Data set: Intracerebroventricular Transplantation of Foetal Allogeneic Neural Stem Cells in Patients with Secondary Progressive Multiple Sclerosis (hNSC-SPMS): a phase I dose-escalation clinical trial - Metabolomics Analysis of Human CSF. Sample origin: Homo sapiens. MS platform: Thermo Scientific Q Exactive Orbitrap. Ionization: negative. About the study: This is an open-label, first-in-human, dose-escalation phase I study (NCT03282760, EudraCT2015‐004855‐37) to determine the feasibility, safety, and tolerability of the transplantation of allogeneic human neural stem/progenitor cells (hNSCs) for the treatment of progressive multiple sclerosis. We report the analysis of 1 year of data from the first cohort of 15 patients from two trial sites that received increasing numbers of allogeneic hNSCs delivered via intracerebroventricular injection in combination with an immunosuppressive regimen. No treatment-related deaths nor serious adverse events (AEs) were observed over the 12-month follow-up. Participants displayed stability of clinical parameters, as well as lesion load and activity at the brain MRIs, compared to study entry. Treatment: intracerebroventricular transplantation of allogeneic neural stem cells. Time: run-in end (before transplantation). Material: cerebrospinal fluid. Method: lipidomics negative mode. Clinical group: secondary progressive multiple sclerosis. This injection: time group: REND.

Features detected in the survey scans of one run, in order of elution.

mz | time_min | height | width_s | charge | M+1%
355.0327 | 2.87 | 5.8e4 | 6 | - | -
372.0492 | 2.89 | 7.1e4 | 5 | - | -
340.0014 | 2.89 | 6.6e4 | 8 | - | -
544.1546 | 2.89 | 6.5e4 | 5 | - | -
151.0501 | 2.89 | 4.2e4 | 8 | - | -
186.1126 | 2.89 | 4.0e4 | 7 | - | -
139.0865 | 2.89 | 3.4e4 | 18 | - | -
393.0703 | 2.90 | 8.9e4 | 12 | - | -
222.1243 | 2.90 | 6.0e4 | 21 | - | -
137.0263 | 2.90 | 2.8e4 | 9 | - | -
676.0979 | 2.90 | 8.6e4 | 11 | - | -
226.9866 | 2.90 | 7.5e4 | 8 | - | -
301.0408 | 2.90 | 6.9e4 | 4 | - | -
417.0726 | 2.90 | 6.4e4 | 3 | - | -
537.1338 | 2.92 | 7.9e4 | 4 | - | -
222.6783 | 2.92 | 4.4e4 | 4 | - | -
997.2592 | 2.93 | 7.5e4 | 3 | - | -
222.6827 | 2.93 | 4.6e4 | 3 | - | -
242.0556 | 2.93 | 4.2e4 | 9 | - | -
225.1243 | 2.93 | 2.8e4 | 52 | - | -
224.1403 | 2.94 | 3.3e4 | 9 | - | -
198.1131 | 2.94 | 2.7e4 | 81 | - | -
154.0864 | 2.95 | 7.9e4 | 73 | - | -
163.0868 | 2.95 | 4.8e4 | 34 | - | -
207.1135 | 2.95 | 3.6e4 | 48 | - | -
803.1596 | 2.95 | 3.5e4 | 4 | - | -
221.1293 | 2.95 | 3.3e4 | 43 | - | -
255.1351 | 2.95 | 2.8e4 | 43 | - | -
269.1511 | 2.96 | 7.0e4 | 9 | - | -
351.2518 | 2.96 | 6.6e4 | 4 | - | -
425.2767 | 2.96 | 5.9e4 | 4 | - | -
685.1156 | 2.96 | 5.4e4 | 13 | - | -
227.1651 | 2.96 | 4.4e4 | 11 | - | -
655.0679 | 2.96 | 3.8e4 | 8 | - | -
748.3875 | 2.96 | 3.5e4 | 3 | - | -
211.1449 | 2.96 | 3.0e4 | 81 | - | -
368.2425 | 2.96 | 2.7e4 | 3 | - | -
157.0610 | 2.96 | 2.6e4 | 83 | - | -
535.1541 | 2.96 | 2.6e4 | 2 | - | -
130.0399 | 2.96 | 2.3e4 | 27 | - | -
